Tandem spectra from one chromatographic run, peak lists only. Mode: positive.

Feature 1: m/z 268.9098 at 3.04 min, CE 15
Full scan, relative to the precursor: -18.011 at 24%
113.9793,36%  122.9739,50%  124.9673,42%  128.9853,33%  141.9701,100%  156.9773,33%  162.8439,39%  162.9818,34%  211.0057,78%  229.0157,43%

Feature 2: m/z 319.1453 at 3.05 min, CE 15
133.0851,36%  174.8820,100%  190.9356,36%  197.8567,75%  201.8913,58%  203.0045,37%  221.0410,43%  222.8374,37%  229.8878,39%  234.8738,46%

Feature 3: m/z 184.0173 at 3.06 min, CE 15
91.0509,82%  115.0510,58%  132.9040,100%  136.9431,49%  143.8970,56%  144.0542,54%  145.8994,49%  148.1237,46%  163.0527,46%  167.9225,83%

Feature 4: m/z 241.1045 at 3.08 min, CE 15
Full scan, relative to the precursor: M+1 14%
81.0619,55%  89.9400,55%  90.9467,64%  111.9589,100%  140.0616,60%  157.8899,90%  161.9218,71%  168.9295,78%  192.1857,59%  204.8321,60%

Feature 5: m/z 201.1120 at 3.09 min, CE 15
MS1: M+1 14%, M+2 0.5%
79.0555,47%  81.0303,76%  86.9461,71%  91.9901,100%  96.9395,45%  97.9483,45%  116.9341,60%  136.1253,62%  137.9660,45%  155.8615,48%

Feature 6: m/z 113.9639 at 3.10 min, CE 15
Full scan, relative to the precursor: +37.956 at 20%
90.7863,100%

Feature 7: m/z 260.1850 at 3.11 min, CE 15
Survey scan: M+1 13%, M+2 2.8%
129.9322,89%  130.9133,56%  133.9127,85%  140.8667,73%  151.9207,100%  152.8773,91%  179.0734,80%  205.0479,64%  227.0784,58%  244.8978,62%

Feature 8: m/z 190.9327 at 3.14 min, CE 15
89.9039,22%  104.9597,19%  107.0504,96%  112.1411,30%  132.9041,100%  134.8674,19%  134.8938,57%  134.9000,47%

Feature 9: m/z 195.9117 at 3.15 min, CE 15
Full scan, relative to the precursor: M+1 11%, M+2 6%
78.9851,57%  89.9407,42%  96.9623,47%  113.9293,41%  113.9634,100%  124.8965,78%  136.8429,51%  139.9656,96%  165.0706,63%  173.9313,53%

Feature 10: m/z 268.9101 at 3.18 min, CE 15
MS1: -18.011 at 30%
132.9023,100%  151.9254,54%  155.8586,57%  164.9305,74%  168.0417,93%  169.9135,57%  199.8380,59%  208.9007,52%  210.8828,74%  253.8660,74%

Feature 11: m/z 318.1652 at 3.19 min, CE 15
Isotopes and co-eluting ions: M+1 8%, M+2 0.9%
84.0818,78%  97.9670,58%  116.9861,75%  153.0518,100%  189.1290,58%  227.8842,60%  230.9173,80%  245.0791,56%  259.1528,58%  285.8386,58%

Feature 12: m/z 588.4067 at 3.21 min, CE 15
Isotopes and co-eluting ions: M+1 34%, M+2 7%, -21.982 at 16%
411.4023,1%  559.5217,1%  588.4070,100%

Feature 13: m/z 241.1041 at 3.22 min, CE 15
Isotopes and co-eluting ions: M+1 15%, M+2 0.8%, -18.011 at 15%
132.9948,79%  135.0128,71%  139.8817,64%  139.8890,76%  151.9245,74%  159.9121,89%  167.9154,61%  170.0933,74%  184.8833,100%  232.9683,92%

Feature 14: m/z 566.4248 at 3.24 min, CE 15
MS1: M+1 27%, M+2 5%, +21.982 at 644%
93.0708,42%  98.9840,41%  113.1039,31%  156.8289,34%  210.1505,34%  238.0244,58%  322.2463,31%  396.7961,57%  548.4081,100%  566.4241,81%

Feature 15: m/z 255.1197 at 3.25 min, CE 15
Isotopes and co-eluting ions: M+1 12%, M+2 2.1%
96.9602,76%  139.8659,76%  152.9990,74%  172.8750,54%  189.8673,56%  198.0146,76%  198.0848,58%  198.9296,98%  215.8887,100%  236.0793,82%

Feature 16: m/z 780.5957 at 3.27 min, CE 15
248.7254,75%  459.7520,97%  544.2559,65%  619.9972,66%  652.3477,88%  740.3049,65%  749.4234,74%  756.3921,82%  776.8204,100%  777.7794,78%

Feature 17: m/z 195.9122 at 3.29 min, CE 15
89.0084,50%  113.9632,54%  114.9946,53%  117.9335,64%  120.9515,64%  138.9662,100%

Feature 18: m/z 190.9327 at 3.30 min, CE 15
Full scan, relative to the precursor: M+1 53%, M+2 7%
79.0555,48%  107.0481,42%  122.9657,52%  132.9064,64%  135.0418,57%  135.0486,80%  152.0677,60%  152.9056,100%  165.0701,28%

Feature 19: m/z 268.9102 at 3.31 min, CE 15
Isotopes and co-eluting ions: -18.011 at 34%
69.9352,41%  136.9912,46%  153.0677,48%  155.8588,48%  161.0278,100%  166.9332,85%  172.8608,67%  176.9525,61%  190.9299,67%  214.0103,41%

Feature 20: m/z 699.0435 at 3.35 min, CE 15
65.0702,55%  136.0770,68%  183.1504,70%  192.8221,56%  273.2997,68%  389.1442,59%  438.1270,57%  512.1531,70%  622.6693,72%  637.0075,100%

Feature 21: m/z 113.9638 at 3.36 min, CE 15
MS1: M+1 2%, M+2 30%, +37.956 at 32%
53.0194,89%  108.3783,100%  110.3653,71%

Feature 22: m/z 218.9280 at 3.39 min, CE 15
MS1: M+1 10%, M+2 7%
110.0706,71%  118.9205,87%  128.0666,68%  136.9324,74%  143.0712,79%  150.9154,71%  151.9236,100%  172.0618,50%  193.0406,76%  203.0758,50%

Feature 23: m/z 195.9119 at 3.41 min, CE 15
60.9508,89%  72.9363,73%  96.9817,66%  114.1223,70%  116.9247,61%  131.1682,100%  132.9024,64%  160.1960,61%  161.1777,89%  183.8559,68%

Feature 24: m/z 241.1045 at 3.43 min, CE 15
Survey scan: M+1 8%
69.9502,47%  83.9669,55%  97.9700,33%  101.9773,52%  118.9206,47%  133.9126,39%  149.9087,31%  158.8949,35%  204.1112,42%  241.1050,100%

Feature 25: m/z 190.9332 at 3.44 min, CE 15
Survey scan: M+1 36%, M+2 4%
107.0522,100%  108.0531,52%  110.9766,72%  113.9612,69%  119.0827,46%  130.0893,65%  135.0448,48%  152.9882,46%  165.0722,37%  189.0675,74%

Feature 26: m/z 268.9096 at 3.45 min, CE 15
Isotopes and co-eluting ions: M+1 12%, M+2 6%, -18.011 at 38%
74.9404,60%  120.9549,47%  151.9115,41%  152.9879,100%  157.9746,37%  168.9217,37%  188.9680,52%  197.8921,47%  210.8873,47%  264.7973,49%

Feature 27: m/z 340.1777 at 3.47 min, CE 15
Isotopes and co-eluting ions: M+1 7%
52.0510,24%  135.8375,26%  160.0767,43%  199.0289,23%  204.2041,32%  252.8362,29%  276.0509,25%  286.1717,25%  334.1132,25%  340.1793,100%

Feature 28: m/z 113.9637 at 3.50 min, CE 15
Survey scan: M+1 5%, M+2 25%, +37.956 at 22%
65.7135,100%  77.7597,94%

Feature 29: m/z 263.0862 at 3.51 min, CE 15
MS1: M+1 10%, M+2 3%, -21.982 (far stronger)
132.9038,44%  133.9126,49%  134.9108,20%  149.0511,48%  151.9241,46%  156.8898,100%  198.0854,29%  210.9020,27%  224.0178,28%  252.0806,29%

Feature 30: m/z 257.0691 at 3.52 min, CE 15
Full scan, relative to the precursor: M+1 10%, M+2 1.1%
113.9073,32%  132.0814,23%  136.9316,63%  156.8605,38%  175.9182,28%  180.9227,43%  189.8620,36%  198.9326,100%  212.8872,42%  225.8853,42%

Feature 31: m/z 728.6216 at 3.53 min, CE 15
159.0907,52%  266.1482,51%  470.2359,75%  551.7784,100%  553.1711,56%  616.8242,89%  635.8243,75%  662.3608,56%  666.0021,65%  679.8598,61%

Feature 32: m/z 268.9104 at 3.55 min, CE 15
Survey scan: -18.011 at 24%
50.9305,58%  156.1975,82%  168.0821,55%  171.1439,100%  185.8852,88%  195.0713,59%  212.8725,75%  229.1298,68%  229.8979,99%  254.2103,77%

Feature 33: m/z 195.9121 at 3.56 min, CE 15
116.9767,56%  117.9312,96%  117.9383,70%  120.9542,100%  122.9507,44%  138.9641,51%  145.9845,44%  154.0764,74%  159.0895,81%  188.0388,58%

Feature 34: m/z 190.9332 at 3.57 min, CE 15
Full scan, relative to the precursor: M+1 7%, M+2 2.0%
107.0481,27%  107.9577,28%  108.0547,53%  108.0841,20%  118.0640,25%  134.8940,53%  135.0395,32%  142.8988,28%  150.9151,100%  151.0482,35%

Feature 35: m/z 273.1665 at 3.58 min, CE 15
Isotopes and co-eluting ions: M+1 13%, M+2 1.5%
108.0483,30%  119.0870,13%  133.9061,18%  172.8636,26%  180.8843,15%  192.9192,18%  208.0159,23%  222.8498,14%  234.9062,13%  273.1673,100%

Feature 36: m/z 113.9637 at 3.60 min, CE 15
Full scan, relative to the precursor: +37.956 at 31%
50.2486,56%  62.1560,98%  73.8001,68%  82.7105,46%  90.6457,52%  93.1357,54%  96.6730,52%  104.1787,100%  106.1825,54%  110.4977,56%

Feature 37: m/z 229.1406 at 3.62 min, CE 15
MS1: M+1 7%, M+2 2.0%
82.9567,37%  130.9099,41%  132.9033,100%  141.0107,23%  149.9028,74%  150.9155,81%  168.9892,19%  190.8696,30%  194.9116,20%  216.1900,20%

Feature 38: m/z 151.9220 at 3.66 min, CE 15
72.9371,88%  91.0540,76%  120.5740,72%  149.5638,100%

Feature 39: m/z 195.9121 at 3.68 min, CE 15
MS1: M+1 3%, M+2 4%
58.0672,47%  92.8814,84%  103.0064,32%  113.9623,100%  114.1224,54%  119.8878,42%  138.9532,43%  138.9628,36%  177.9242,55%  189.7751,36%

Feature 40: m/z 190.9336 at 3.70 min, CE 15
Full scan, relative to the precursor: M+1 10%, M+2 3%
79.0555,18%  107.0520,100%  107.9596,39%  111.9677,17%  118.0666,22%  131.9718,48%  132.9015,29%  134.8943,16%  150.9110,57%  167.9170,18%

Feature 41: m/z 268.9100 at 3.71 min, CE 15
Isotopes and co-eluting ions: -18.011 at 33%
108.0031,40%  144.0820,32%  148.9238,43%  149.0701,33%  174.9040,29%  198.9333,34%  208.8825,34%  210.0793,45%  210.8834,39%  246.1723,100%

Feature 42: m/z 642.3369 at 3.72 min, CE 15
85.0834,37%  194.1676,28%  371.1978,30%  410.2241,37%  442.4432,31%  521.2474,28%  580.2826,44%  598.3327,59%  625.8456,41%  642.3438,100%

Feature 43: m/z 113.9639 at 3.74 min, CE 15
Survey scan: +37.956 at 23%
59.9107,63%  67.0159,100%  82.1133,26%  96.0276,26%

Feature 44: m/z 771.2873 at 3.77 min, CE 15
229.1199,57%  296.1203,100%  371.1882,90%  431.1693,78%  576.6113,59%  609.6929,74%  626.7749,59%  647.8113,67%  692.5989,57%  763.3629,97%

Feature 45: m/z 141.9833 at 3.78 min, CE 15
62.9313,57%  96.9612,77%  102.0137,100%  132.1940,69%

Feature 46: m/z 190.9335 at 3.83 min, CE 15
107.0512,100%  109.9664,66%  114.1175,89%  116.9317,49%  132.9017,49%  135.0414,63%  150.9164,46%  162.1683,51%  176.1133,43%

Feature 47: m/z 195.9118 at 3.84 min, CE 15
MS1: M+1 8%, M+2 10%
50.9599,53%  87.8863,100%  89.9396,89%  112.9557,42%  113.9598,42%  130.9953,64%  136.8941,58%  138.9618,42%  155.8591,64%  158.0823,46%

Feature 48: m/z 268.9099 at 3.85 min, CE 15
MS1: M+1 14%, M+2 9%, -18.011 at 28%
132.9058,100%  151.9351,54%  158.8717,50%  158.8908,72%  167.8738,45%  170.9101,50%  191.9333,72%  194.9106,52%  210.9559,56%  213.7971,47%

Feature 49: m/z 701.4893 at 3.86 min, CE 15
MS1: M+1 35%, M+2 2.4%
270.7944,1%  275.0186,1%  546.2408,1%  552.8626,1%  612.6833,1%  614.6492,1%  623.0220,1%  683.4963,1%  698.1887,1%  701.4900,100%

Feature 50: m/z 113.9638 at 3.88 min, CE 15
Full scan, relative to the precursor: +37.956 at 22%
64.8946,39%  86.9492,30%  93.1273,100%  98.1171,60%  102.1019,37%

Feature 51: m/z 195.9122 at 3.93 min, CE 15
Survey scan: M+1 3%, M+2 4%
86.8649,62%  89.9386,69%  93.0027,43%  113.9631,100%  118.9226,71%  120.9519,69%  145.9241,51%  146.0668,62%  153.0215,48%  164.9593,72%

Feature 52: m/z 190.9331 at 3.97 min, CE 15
83.0124,30%  107.0489,89%  116.9352,25%  132.9019,100%  133.0850,48%  133.9033,27%  149.9103,82%  152.0703,46%  173.0777,32%

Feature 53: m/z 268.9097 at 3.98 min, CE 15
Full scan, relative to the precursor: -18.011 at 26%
96.9600,62%  108.9934,53%  139.8665,58%  150.9082,60%  164.9324,62%  166.9338,100%  196.1471,70%  199.8573,62%  212.8807,64%  234.9415,70%

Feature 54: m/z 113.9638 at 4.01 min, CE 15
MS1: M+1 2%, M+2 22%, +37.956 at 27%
56.0125,100%  59.0672,73%  61.8932,51%  61.9884,59%  66.0381,76%  66.0487,77%  84.9798,41%  91.9871,54%

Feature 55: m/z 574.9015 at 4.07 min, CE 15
86.0988,79%  120.0796,96%  209.9590,65%  270.1573,67%  271.0255,81%  337.0487,93%  355.8051,85%  451.1350,100%  458.2246,73%  537.2278,70%

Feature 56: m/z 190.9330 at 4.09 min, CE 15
79.0555,63%  107.0500,61%  132.9062,45%  135.0413,73%  152.9052,45%  164.0053,100%

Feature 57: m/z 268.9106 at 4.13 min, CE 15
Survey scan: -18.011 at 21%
128.0582,26%  132.9036,70%  167.9168,100%  182.9303,26%  186.1071,25%  209.9042,34%  210.8797,28%  226.9218,41%  231.8405,49%  252.0772,26%

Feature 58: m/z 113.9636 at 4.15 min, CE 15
64.0173,33%  69.9849,100%  82.8783,52%  96.9665,61%  100.9516,48%  104.0002,44%  112.1131,57%

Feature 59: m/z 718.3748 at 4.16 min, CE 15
151.8251,55%  183.1478,45%  240.1300,49%  262.2511,44%  277.3303,85%  420.9568,46%  465.2792,46%  487.5537,86%  585.7428,44%  718.3770,100%

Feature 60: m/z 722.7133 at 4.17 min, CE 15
266.3105,48%  539.2770,41%  608.3226,42%  638.4111,37%  658.0045,60%  672.1382,59%  698.9299,83%  699.0491,100%  699.3666,42%  722.7197,67%

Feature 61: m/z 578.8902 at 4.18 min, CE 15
116.0892,88%  179.1494,55%  240.1362,59%  368.2296,82%  397.7229,67%  470.1735,57%  487.7790,100%  502.3239,69%  509.7175,65%  543.7876,71%

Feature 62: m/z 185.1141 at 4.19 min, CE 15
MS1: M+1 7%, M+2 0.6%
100.9298,72%  125.9350,69%  140.9613,66%  149.9069,88%  173.0935,100%

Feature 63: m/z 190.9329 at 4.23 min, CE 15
79.0535,26%  82.0733,33%  101.0636,24%  107.0469,100%  107.0534,37%  123.0055,23%  132.9041,46%  149.9817,19%  173.0992,33%  175.9129,39%

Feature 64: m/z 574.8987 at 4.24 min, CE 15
70.0648,72%  185.0760,67%  223.0898,50%  244.2723,100%  362.2237,76%  378.9559,54%  391.4598,65%  413.7016,48%  468.7709,76%  474.1932,56%

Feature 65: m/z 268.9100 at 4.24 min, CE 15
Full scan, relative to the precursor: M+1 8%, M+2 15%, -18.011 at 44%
147.1330,34%  149.9085,27%  157.8902,82%  166.1768,33%  169.8880,38%  176.1955,100%  191.0837,44%  198.0771,33%  198.9301,41%  227.1306,56%

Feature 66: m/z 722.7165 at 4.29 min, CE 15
70.0653,34%  392.6599,18%  527.8236,15%  587.6465,19%  666.8458,21%  674.3552,13%  696.8291,15%  699.3685,21%  700.0494,34%  722.7138,100%

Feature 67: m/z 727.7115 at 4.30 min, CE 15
84.0793,88%  87.0445,52%  110.0724,67%  166.0604,100%  350.2255,65%  683.3716,51%  718.3844,49%  722.0378,98%  722.3838,76%  727.7144,98%

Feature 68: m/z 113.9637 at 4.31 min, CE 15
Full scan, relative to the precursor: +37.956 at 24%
65.3714,100%

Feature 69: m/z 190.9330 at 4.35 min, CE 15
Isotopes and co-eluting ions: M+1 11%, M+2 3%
74.0818,50%  109.0744,30%  117.9070,43%  129.9648,100%  132.9037,70%  135.0410,87%  141.9805,30%  152.9027,37%  162.1516,39%  184.8844,61%

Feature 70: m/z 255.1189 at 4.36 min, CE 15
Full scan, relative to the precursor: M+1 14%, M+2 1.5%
105.0686,50%  132.9032,100%  133.9126,44%  139.8642,41%  168.9295,44%  173.8363,33%  174.8617,40%  176.8593,56%  177.8996,34%  210.9809,41%

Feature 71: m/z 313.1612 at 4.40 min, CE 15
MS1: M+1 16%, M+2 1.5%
97.0690,10%  158.8764,9%  179.0560,9%  195.0321,14%  209.0521,11%  237.1204,10%  237.2555,8%  300.1110,10%  306.8478,20%  313.1632,100%

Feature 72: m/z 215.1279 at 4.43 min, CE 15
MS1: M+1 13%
92.0578,100%  121.1033,65%  135.0108,40%  137.0461,35%  144.9595,50%  169.0261,98%  172.9871,35%  174.9907,67%  175.9935,65%  200.0258,65%

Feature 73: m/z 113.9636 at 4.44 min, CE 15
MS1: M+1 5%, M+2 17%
84.4505,100%

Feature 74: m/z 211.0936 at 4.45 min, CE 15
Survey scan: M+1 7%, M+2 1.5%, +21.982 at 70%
56.9413,54%  96.9579,64%  109.0271,71%  122.9732,68%  159.0289,86%  168.0606,100%  168.9767,54%  211.0936,86%

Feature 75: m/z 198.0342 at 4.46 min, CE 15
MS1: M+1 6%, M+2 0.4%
82.9415,31%  109.9835,100%  112.0966,17%  112.1139,14%  112.9678,33%  113.9757,26%  128.9848,15%  134.9893,32%  139.0066,24%  159.9811,15%

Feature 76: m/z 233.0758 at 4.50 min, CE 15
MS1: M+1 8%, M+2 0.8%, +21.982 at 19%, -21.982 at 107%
121.9809,24%  130.9081,30%  132.9042,86%  133.9133,66%  149.9317,17%  150.9141,100%  151.9218,19%  155.0528,17%  173.9094,16%  173.9306,16%

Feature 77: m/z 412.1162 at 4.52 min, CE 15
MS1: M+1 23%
124.9019,42%  155.9856,78%  186.2116,88%  205.8613,44%  226.1620,38%  338.8264,70%  352.7536,39%  354.1120,100%  367.9907,59%  395.0946,50%

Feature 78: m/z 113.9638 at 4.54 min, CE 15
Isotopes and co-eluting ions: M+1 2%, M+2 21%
50.7357,43%  52.7311,42%  53.7365,53%  60.1342,45%  68.3270,71%  80.7489,100%  84.9302,78%  89.3447,46%  92.8847,60%  110.2271,78%

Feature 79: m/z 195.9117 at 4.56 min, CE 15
84.9584,52%  113.9392,100%  117.9311,95%  119.0634,55%  122.9510,50%  132.9002,50%  149.0627,76%  149.1095,66%  157.0176,82%  160.0525,82%

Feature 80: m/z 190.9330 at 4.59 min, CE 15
72.9367,30%  79.0568,56%  107.0491,30%  128.0502,32%  132.9065,60%  149.1195,32%  152.9042,44%  164.9310,41%  172.9256,100%  179.0669,63%

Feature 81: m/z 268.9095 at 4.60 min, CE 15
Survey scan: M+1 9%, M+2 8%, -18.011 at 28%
121.0226,59%  132.9036,100%  148.9177,83%  149.9043,49%  150.9052,68%  167.9198,47%  171.0663,89%  184.9408,59%  210.8787,83%  226.8722,76%

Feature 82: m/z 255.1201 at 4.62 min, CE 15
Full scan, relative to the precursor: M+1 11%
93.8579,52%  132.9047,83%  133.9019,63%  134.8950,38%  149.9084,41%  171.8544,100%  180.9165,100%  194.7781,46%  203.9332,52%  253.1019,43%

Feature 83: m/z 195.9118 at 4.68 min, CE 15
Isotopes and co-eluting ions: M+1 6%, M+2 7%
51.8974,39%  66.8798,37%  79.8893,31%  87.0015,40%  89.9882,86%  91.0539,46%  120.9549,31%  122.0861,39%  125.0903,31%  140.9656,100%

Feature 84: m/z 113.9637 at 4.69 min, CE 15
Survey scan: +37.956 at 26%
83.4303,100%

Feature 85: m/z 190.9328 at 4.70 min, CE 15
90.9591,25%  90.9722,42%  107.0466,100%  110.9654,87%  116.9322,24%  123.9563,49%  135.0450,87%  141.9595,39%  168.9266,40%  173.1021,24%

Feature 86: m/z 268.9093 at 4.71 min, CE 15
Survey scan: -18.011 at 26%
109.9771,60%  132.9053,55%  138.9653,100%  139.0091,53%  147.9737,53%  150.9136,51%  162.9849,64%  192.9961,87%  210.8856,81%  216.9379,55%

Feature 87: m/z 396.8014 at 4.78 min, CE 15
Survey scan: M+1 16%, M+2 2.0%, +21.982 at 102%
97.0830,31%  116.9286,44%  224.8229,60%  235.9612,78%  239.8198,29%  260.3153,100%  270.7963,47%  311.7599,29%  340.2605,53%  374.7606,42%

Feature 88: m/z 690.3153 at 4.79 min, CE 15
136.0744,75%  236.0996,54%  470.1180,64%  482.7298,72%  509.9269,100%  534.6045,74%  555.3269,52%  603.9512,49%  647.5168,46%  655.5749,46%

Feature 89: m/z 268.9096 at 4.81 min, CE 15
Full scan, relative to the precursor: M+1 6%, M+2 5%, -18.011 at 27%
69.1017,54%  79.0570,52%  102.0133,54%  138.0914,52%  157.8749,57%  177.7946,73%  184.0176,84%  203.8900,75%  214.2398,54%  238.8109,100%

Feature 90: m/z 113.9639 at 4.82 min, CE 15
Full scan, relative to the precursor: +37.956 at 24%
81.2646,100%  110.6673,100%

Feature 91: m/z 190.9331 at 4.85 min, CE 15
105.9652,24%  107.0512,100%  114.9549,63%  132.9050,27%  135.0449,82%  135.0999,32%  147.9845,39%  150.9159,42%  175.0737,44%

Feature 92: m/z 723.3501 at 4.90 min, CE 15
72.0806,42%  146.0800,50%  154.0474,53%  216.0962,62%  333.1219,100%  529.2720,42%  540.4794,39%  565.6457,53%  646.1370,62%  663.6307,58%

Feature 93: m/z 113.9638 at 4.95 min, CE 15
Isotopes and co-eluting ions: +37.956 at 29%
50.0804,81%  71.9911,58%  78.8808,74%  79.0399,100%  80.0798,55%  102.9690,48%  112.1118,65%

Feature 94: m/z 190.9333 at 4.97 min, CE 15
107.0478,100%  119.0631,24%  130.9998,21%  133.1659,49%  151.9051,21%  164.0596,23%

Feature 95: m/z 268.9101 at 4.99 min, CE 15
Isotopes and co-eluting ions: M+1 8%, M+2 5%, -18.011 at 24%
55.9335,59%  173.8683,100%  182.9267,86%  183.0937,81%  192.8675,78%  193.8644,65%  199.8746,56%  204.9041,57%  209.8733,76%  222.9101,89%

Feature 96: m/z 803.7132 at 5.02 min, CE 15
105.0644,35%  120.0810,100%  135.0833,35%  169.0091,36%  186.1196,31%  359.7514,37%  380.4403,43%  410.4113,49%  661.6016,39%  755.6997,45%

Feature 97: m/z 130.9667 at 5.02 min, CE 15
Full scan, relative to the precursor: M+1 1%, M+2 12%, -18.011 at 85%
74.3607,100%  76.4868,86%  115.9648,81%

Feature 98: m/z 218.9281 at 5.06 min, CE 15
115.0557,58%  118.9249,67%  128.0616,62%  132.9017,60%  136.9203,93%  138.9677,100%  180.9057,56%  184.0702,62%  206.8808,58%  216.0815,58%

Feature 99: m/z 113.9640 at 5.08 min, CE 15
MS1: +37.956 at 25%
57.9978,42%  67.8954,24%  69.9164,21%  74.9367,28%  88.0213,46%  94.9345,100%  96.0048,25%

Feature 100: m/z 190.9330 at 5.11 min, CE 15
97.9364,42%  111.9677,58%  120.0769,90%  128.9344,100%  135.0414,45%  139.0042,88%  150.9157,67%  152.9810,52%

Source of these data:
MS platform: Waters SYNAPT G2-S
